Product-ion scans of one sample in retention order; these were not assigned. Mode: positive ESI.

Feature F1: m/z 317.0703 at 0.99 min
221.9971 100
203.9852 68
206.0923 38
205.9844 34
159.0613 33
205.0947 32
223.9955 30
183.0770 30
280.0851 27
197.0868 25
114.0929 24
282.1070 23
192.0873 22
96.0762 20
298.0955 19
283.1034 18
307.1110 18
289.1464 17

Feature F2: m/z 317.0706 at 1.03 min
221.9972 100
203.9866 88
223.9955 59
150.0556 44
222.9978 42
96.0800 42
206.0924 40
136.0744 40
159.0603 39
282.1015 37
192.0860 34
229.0270 30
222.0647 25
197.0884 25
205.9852 24
204.9958 24
141.0482 23
299.1110 22

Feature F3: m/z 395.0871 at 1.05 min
299.1042 100
281.0967 36
206.0262 30
188.0153 24
136.0719 16
205.0370 16
327.1566 15
224.0374 15
316.1090 14
307.1411 14
282.1021 13
300.1070 13
311.1646 12
297.1136 11
280.0907 11
231.0241 10
329.1759 10
184.0563 10

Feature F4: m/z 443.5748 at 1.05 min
300.1081 100
299.1042 99
283.0939 61
282.0967 47
214.0159 47
232.0268 43
301.1069 37
281.0948 33
170.0263 29
215.0203 28
188.0358 22
233.0336 21
142.0163 18
285.0906 17
328.1018 16
189.0383 15
329.1021 14
327.0984 14

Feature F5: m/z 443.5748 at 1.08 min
300.1071 100
283.0948 78
299.1034 69
301.1066 58
282.0966 53
232.0262 38
215.0180 33
214.0147 32
285.0888 25
233.0303 25
188.0366 25
170.0260 23
281.0934 20
251.0566 14
171.0280 14
329.1051 14
327.0987 10
268.9424 10

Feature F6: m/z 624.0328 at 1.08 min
622.0287 100
540.0051 13
477.9874 5
558.0158 4
475.9930 3
393.9703 3
455.9860 3
331.9523 2
624.0337 2
415.9700 2
413.9755 2
541.0077 2
351.9573 2
289.9436 1
559.0198 1

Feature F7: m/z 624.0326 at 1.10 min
622.0289 100
540.0046 12
477.9877 4
558.0144 4
393.9688 4
455.9858 3
475.9930 3
413.9759 2
624.0327 2
541.0076 2
331.9532 2
415.9723 2
289.9423 1
351.9579 1
269.9367 1
125.9906 1

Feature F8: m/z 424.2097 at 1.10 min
216.0537 100
198.0434 83
234.0647 30
311.1267 24
217.0571 8
329.1364 7
199.0459 6
170.0490 5
188.0592 5
312.1311 4
152.0374 4
235.0688 3
206.0679 2
283.1316 2
218.0542 2
330.1410 2
309.1083 2
265.1211 1

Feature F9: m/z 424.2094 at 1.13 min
216.0538 100
198.0430 84
234.0639 28
311.1258 25
217.0564 9
170.0477 9
199.0465 8
188.0578 7
329.1373 6
235.0680 5
312.1303 5
152.0388 4
206.0692 3
218.0582 2
299.1039 2
206.0260 1
298.2336 1
133.0664 1

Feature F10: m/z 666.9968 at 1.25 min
622.0278 100
602.0192 23
623.0206 22
540.0001 19
624.0282 12
477.9818 10
406.9506 10
465.3980 10
558.0138 10
469.8167 10
323.2995 9
445.3569 9
333.8853 9
125.9919 9
369.0452 9
524.4877 9
212.8978 9
383.0056 9

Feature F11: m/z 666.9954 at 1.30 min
622.0246 100
540.0019 30
602.0193 22
623.0391 16
398.9663 11
511.9941 10
211.1381 9
495.8462 8
470.0106 8
442.8979 8
456.9631 8
522.7865 7
557.5180 7
167.9968 7
310.9988 7
410.0158 7
591.7115 7
256.0870 7

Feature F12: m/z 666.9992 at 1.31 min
622.0263 100
602.0286 19
623.0261 16
539.9995 12
477.9965 9
289.1918 9
539.8442 8
624.0403 7
459.8444 7
438.9662 7
603.0182 7
166.0061 7
456.2836 7
470.0581 7
631.9448 7
518.0027 7
565.3931 7
575.1100 6

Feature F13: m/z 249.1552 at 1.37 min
136.0728 100
137.0757 12
116.9658 10
133.9704 10
161.0646 9
125.9393 9
170.9727 8
157.0636 8
114.0934 8
158.9651 7
170.0519 7
133.0656 7
187.0291 7
147.9646 7
176.9686 7
165.9228 7
203.0631 7
179.8840 7

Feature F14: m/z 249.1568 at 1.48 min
136.0726 100
115.9571 24
137.0748 16
103.0541 7
113.9649 7
225.9910 6
200.0295 6
167.9221 6
143.9876 6
104.1041 5
114.9644 5
132.9013 5
111.0763 5
137.8738 5
159.9842 5
97.0619 5
186.0219 5
199.1113 5

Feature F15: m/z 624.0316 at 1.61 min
622.0285 100
540.0049 12
477.9873 6
558.0142 4
393.9690 3
475.9922 3
624.0313 3
455.9860 2
413.9752 2
415.9707 2
541.0058 2
331.9527 2
351.9584 1
289.9414 1
457.9810 1
269.9349 1

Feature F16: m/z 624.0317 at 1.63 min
622.0287 100
540.0046 13
477.9878 5
558.0142 4
475.9920 3
455.9857 3
624.0320 3
393.9696 3
413.9751 2
331.9525 2
541.0069 2
415.9719 2
351.9579 1
289.9431 1

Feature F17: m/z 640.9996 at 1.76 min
602.0171 100
582.0114 14
267.9362 14
538.0101 13
603.0240 13
244.9377 11
282.1331 11
562.0182 11
393.9909 10
496.4126 9
331.0723 9
246.9140 9
371.9604 9
348.9540 9
414.9578 9
328.9889 8
242.9538 8
444.1451 8

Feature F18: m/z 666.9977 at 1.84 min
622.0262 100
540.0032 24
623.0212 18
415.9751 16
602.0204 16
477.9877 12
444.7988 11
622.1358 10
401.7422 9
541.9967 9
228.0453 9
639.9796 9
284.0897 9
116.0260 9
130.0341 8
460.9401 8
475.9932 8
450.3877 8

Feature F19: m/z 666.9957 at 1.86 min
622.0235 100
540.0046 21
623.0240 19
477.9896 12
558.0366 11
361.2244 9
212.0198 9
601.5674 8
656.9821 8
123.0846 8
631.9493 8
413.9777 7
642.1741 7
546.9889 7
633.9246 7
339.8721 7
456.9331 7
574.1038 7

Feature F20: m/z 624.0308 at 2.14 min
622.0287 100
540.0040 12
477.9878 6
558.0146 4
393.9690 3
475.9929 3
624.0316 3
455.9854 2
413.9753 2
331.9525 2
541.0059 2
415.9719 2
351.9593 2
289.9423 1

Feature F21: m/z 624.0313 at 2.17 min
622.0286 100
540.0044 13
477.9871 5
558.0148 4
475.9915 3
393.9694 3
455.9859 3
413.9754 2
331.9526 2
624.0301 2
415.9716 2
541.0068 2
351.9583 2
289.9430 1
269.9355 1
290.9266 1

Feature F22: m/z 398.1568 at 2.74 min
156.0109 100
285.0197 33
257.1388 24
108.0444 24
287.0172 12
109.1003 11
155.1060 11
157.0142 6
130.0169 4
258.1435 3
286.0249 3
92.0513 3
259.1517 3
285.1268 2
158.0071 2
114.0893 2
109.0468 2
171.0996 2

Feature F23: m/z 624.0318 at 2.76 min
622.0291 100
540.0048 11
477.9873 5
558.0143 4
393.9696 3
475.9922 3
455.9851 2
624.0333 2
413.9756 2
331.9533 2
415.9705 2
541.0060 1
289.9425 1

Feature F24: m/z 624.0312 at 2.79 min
622.0285 100
540.0045 13
477.9879 6
558.0140 4
475.9919 3
393.9689 3
455.9846 3
415.9708 2
624.0304 2
331.9527 2
413.9749 2
541.0064 2
289.9426 1
351.9581 1
125.9908 1

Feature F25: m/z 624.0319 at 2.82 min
622.0284 100
540.0042 11
477.9874 5
558.0146 4
393.9695 3
475.9919 3
624.0321 3
455.9849 2
413.9746 2
331.9520 2
415.9702 2
351.9592 1
541.0051 1

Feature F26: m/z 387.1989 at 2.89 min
255.1196 100
387.1983 66
183.0622 50
181.0843 26
195.0978 21
197.0771 20
225.0724 18
205.0599 18
256.1263 17
179.1072 15
164.0762 15
255.1517 14
138.0658 14
277.1353 14
207.0946 13
123.0411 13
221.1178 11
215.1436 11

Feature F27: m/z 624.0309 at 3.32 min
622.0287 100
540.0042 12
477.9874 4
558.0152 4
393.9691 3
475.9927 3
455.9850 3
624.0317 2
415.9709 2
413.9755 2
541.0071 2
331.9525 2
351.9585 2
269.9354 1
353.9535 1

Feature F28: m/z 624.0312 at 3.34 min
622.0280 100
540.0042 13
477.9877 6
558.0140 5
393.9699 4
475.9916 3
455.9859 3
415.9716 3
624.0324 2
413.9763 2
331.9527 2
541.0072 2
289.9417 1
351.9591 1
457.9825 1

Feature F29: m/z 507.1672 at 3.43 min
133.0650 100
243.0531 77
225.0431 76
207.0307 60
189.0213 52
282.0680 37
375.1092 34
372.0628 20
226.0441 18
301.0834 15
134.0665 15
310.0671 14
283.0694 14
105.0681 14
300.0800 14
339.0880 13
210.1402 13
357.1019 13

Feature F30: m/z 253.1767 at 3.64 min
253.1763 100
115.9605 14
119.0864 11
167.1066 8
140.0060 8
171.9619 8
121.0279 7
137.1000 7
98.9866 7
121.1026 7
147.0834 7
170.9832 7
69.9190 7
140.9955 7
193.9007 7
103.0703 6
135.0849 6
145.1132 6

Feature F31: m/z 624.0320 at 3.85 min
622.0287 100
540.0047 12
477.9890 5
558.0150 4
393.9698 3
455.9856 3
475.9916 3
624.0325 2
413.9746 2
415.9713 2
331.9539 2
541.0090 1
289.9420 1
351.9590 1

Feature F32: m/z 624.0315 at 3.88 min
622.0287 100
540.0049 12
477.9882 6
558.0140 5
393.9701 3
475.9920 3
624.0327 3
455.9854 3
415.9714 2
413.9751 2
541.0064 2
331.9525 2
351.9593 1
289.9435 1

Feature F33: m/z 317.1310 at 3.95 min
277.1366 100
195.1345 72
149.1300 26
151.1449 25
255.1535 23
196.1388 22
139.0742 19
167.1393 15
111.0781 14
238.1449 14
177.1278 14
192.0401 14
125.0910 13
279.1483 13
139.1096 13
137.0942 12
193.1579 11
219.0913 11

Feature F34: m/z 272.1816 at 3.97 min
195.1349 100
109.0995 55
139.0729 54
167.1396 34
151.1461 33
149.1308 30
123.1144 28
135.0777 20
191.1395 19
196.1371 18
140.0732 16
107.0833 16
111.0790 16
137.0950 15
150.1355 15
173.1301 13
168.1437 12
192.1453 12

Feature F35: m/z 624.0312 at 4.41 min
622.0288 100
540.0042 13
477.9878 5
558.0137 4
455.9849 3
393.9698 3
475.9919 3
413.9745 2
624.0311 2
331.9531 2
415.9716 2
541.0076 2
289.9421 1
351.9590 1
457.9807 1

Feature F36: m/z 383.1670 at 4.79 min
175.0145 100
331.1294 53
275.0662 20
231.0775 18
227.0419 7
287.0391 6
135.1149 6
181.0238 5
292.1944 4
316.2756 4
191.1399 4
151.0146 4
167.1502 4
186.9258 4
196.9211 4
199.8833 4
157.0760 4
281.0559 4

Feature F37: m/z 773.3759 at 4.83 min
331.1299 100
387.1923 77
388.1952 16
332.1327 16
175.0146 9
275.0676 7
231.0772 5
333.1353 3
389.1996 2
227.0466 1

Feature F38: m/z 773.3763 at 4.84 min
331.1300 100
387.1918 60
332.1331 16
388.1956 14
175.0162 9
275.0668 7
231.0749 7
333.1333 5
101.0572 5
331.1912 4
227.0439 4
391.2380 3
255.1208 3
525.1935 3
437.1934 3
232.0753 2
438.1888 2
201.1612 2

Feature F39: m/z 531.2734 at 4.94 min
119.0854 100
133.0641 16
135.0801 12
120.0886 10
263.1264 9
111.0434 4
107.0850 3
117.0699 3
129.0539 3
118.0858 2
136.0827 2
134.0674 2
91.0534 2
157.0995 1
264.1317 1
103.0531 1
104.0600 1
171.1176 1

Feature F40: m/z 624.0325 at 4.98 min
622.0286 100
540.0046 13
477.9877 5
558.0153 5
393.9695 4
475.9926 3
455.9853 3
624.0319 2
413.9753 2
415.9711 2
541.0070 2
331.9529 2
351.9588 1
289.9420 1
457.9804 1

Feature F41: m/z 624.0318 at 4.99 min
622.0287 100
540.0042 12
477.9876 5
558.0142 4
393.9699 3
475.9915 3
455.9850 2
624.0315 2
413.9752 2
415.9703 2
331.9527 2
541.0076 2
351.9592 2
289.9426 1

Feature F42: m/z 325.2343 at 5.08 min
325.2344 100
269.1691 17
195.1232 13
193.0186 12
152.1403 10
105.0676 10
285.8984 10
115.9661 10
231.0026 9
136.9344 9
266.9091 9
167.1501 9
230.8606 9
261.0892 9
265.1777 9
169.1012 8
153.1275 8
277.2035 8

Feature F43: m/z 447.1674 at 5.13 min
391.1038 100
259.0124 37
335.0435 33
392.1103 14
133.0648 14
239.0430 12
391.1632 11
447.1740 10
159.0778 9
193.0794 9
294.9922 9
328.0199 9
160.9989 9
260.0208 8
384.1305 8
179.0148 8
199.0382 8
133.1030 8

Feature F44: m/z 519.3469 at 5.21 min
519.3476 100
184.0725 16
382.7954 7
134.0702 6
357.8850 6
368.9381 6
305.1375 6
438.1334 5
248.7948 5
310.8480 5
391.4070 5
392.8871 5
300.7402 5
335.8130 5
150.9804 5
226.0536 5
387.1440 5
147.0351 4

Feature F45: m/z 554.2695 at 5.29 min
257.1381 100
157.0488 57
258.1395 49
142.0252 42
185.0803 39
336.1552 24
181.0882 23
170.1534 23
180.1364 22
238.1772 16
196.1296 16
144.0404 16
199.0900 16
137.0918 15
155.1031 14
215.1252 14
180.0812 14
285.0589 14

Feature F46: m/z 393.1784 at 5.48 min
393.1785 100
215.0960 13
104.9576 12
150.9877 12
319.1880 12
139.8225 12
142.9780 12
299.9847 11
288.2155 11
375.2185 11
191.1756 10
270.8824 10
205.1929 10
240.1241 10
192.0230 10
235.1266 10
241.0676 10
275.8912 10

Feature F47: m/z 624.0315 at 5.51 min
622.0291 100
540.0046 12
477.9880 5
558.0150 4
393.9694 4
475.9922 3
455.9864 3
331.9522 2
413.9755 2
624.0322 2
541.0069 2
415.9701 1
289.9425 1
351.9591 1
269.9356 1

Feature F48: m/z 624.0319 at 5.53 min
622.0286 100
540.0049 13
477.9879 5
558.0141 4
393.9703 3
475.9922 3
455.9861 2
624.0316 2
415.9696 2
413.9760 2
541.0049 1
331.9534 1
351.9581 1
289.9417 1
457.9792 1

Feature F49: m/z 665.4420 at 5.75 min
665.4410 100
622.0237 57
623.0342 6
476.0064 4
123.9971 4
277.0744 3
131.0811 3
183.1080 3
601.3918 3
540.0093 3
496.8954 3
624.0217 3
366.1409 3
478.0034 3
346.0008 3
158.1564 3
194.9399 3
336.9759 3

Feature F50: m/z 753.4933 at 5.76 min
753.4927 100
254.9906 12
300.8883 12
638.4116 12
629.6128 12
316.0987 11
503.0601 11
664.3546 11
730.9456 11
134.1093 11
129.0996 10
361.2621 10
426.2570 10
146.9772 10
175.0145 10
435.1634 10
526.0317 10
614.9950 10

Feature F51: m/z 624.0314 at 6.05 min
622.0283 100
540.0042 13
477.9876 6
558.0142 5
475.9917 4
393.9694 3
624.0314 3
455.9855 3
331.9528 2
413.9747 2
541.0056 2
415.9702 2
351.9597 2
457.9832 1

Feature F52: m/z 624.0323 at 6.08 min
622.0285 100
540.0038 12
477.9872 5
558.0139 5
475.9924 3
393.9695 3
455.9857 3
624.0318 3
413.9757 2
331.9521 2
415.9710 2
541.0077 2
351.9592 1
289.9432 1

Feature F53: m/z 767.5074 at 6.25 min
767.5094 100
184.0745 9
129.1020 7
511.9178 5
405.4803 5
451.5405 5
344.7415 4
333.9617 4
594.2578 4
259.0571 4
120.0798 4
575.9752 4
186.0843 4
152.0521 4
135.1057 4
142.0857 4
410.1487 4
499.2914 4

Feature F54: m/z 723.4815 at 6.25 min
723.4811 100
184.0719 15
577.3392 6
187.0999 4
177.1167 4
86.9935 4
514.8396 4
185.0754 4
344.8669 3
573.7661 3
177.0823 3
195.1622 3
407.1672 3
361.6630 3
515.3099 3
622.0368 3
404.7321 3
550.9993 3

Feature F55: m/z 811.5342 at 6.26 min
184.0735 100
811.5312 62
124.9986 16
186.0816 13
235.1785 12
145.9933 12
295.9471 12
431.4688 12
571.8774 12
153.0932 11
367.1650 11
133.0870 11
383.9905 11
133.0687 11
314.9161 11
384.2086 10
191.9598 10
266.2861 10

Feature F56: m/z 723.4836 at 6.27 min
723.4830 100
184.0717 14
449.2414 4
420.4293 3
593.3470 3
460.2408 3
355.1491 3
622.0152 3
607.3492 3
277.0084 3
577.3348 3
335.1833 3
407.1912 3
185.0812 3
222.0934 3
362.1810 3
620.4843 3
600.0769 3

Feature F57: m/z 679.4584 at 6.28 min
679.4579 100
184.0762 6
557.6260 3
622.1441 2
622.0348 2
147.0785 2
155.1190 2
253.1499 2
100.0753 2
355.8762 2
498.7364 2
531.3658 2
455.0064 2
149.0692 2
112.0525 2
195.1399 2
673.5422 2
372.0757 2

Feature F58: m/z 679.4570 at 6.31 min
679.4548 100
184.0740 17
622.0244 9
445.1136 8
330.0572 8
425.1500 8
232.0886 8
299.0708 8
105.0676 7
304.1384 7
334.1396 7
638.5829 7
205.9198 7
594.5823 7
205.0108 7
271.9763 7
278.8443 7
382.9940 7

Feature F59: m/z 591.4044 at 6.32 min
591.4062 100
184.0701 3
133.0801 2
226.8823 2
371.3475 2
244.8943 2
162.9114 2
231.0813 2
233.1497 2
453.5447 2
292.0246 2
393.8531 2
439.7577 2
589.2495 2
293.0105 2
523.3275 2
284.2977 2
421.1510 2

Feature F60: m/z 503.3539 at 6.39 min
503.3534 100
460.1633 17
184.0734 13
365.2970 9
186.0924 7
286.9853 7
217.0982 7
273.1118 6
329.7649 6
277.2103 6
436.9029 6
479.0083 6
196.9881 6
270.8564 6
305.0543 6
312.7435 6
447.2004 6
426.2205 6

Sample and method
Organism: Homo sapiens
Instrument: maXis
Material: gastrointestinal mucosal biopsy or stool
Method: organic extract, maXis
Data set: Human dataset
Tags: Human, Gastrointestinal tract
MassIVE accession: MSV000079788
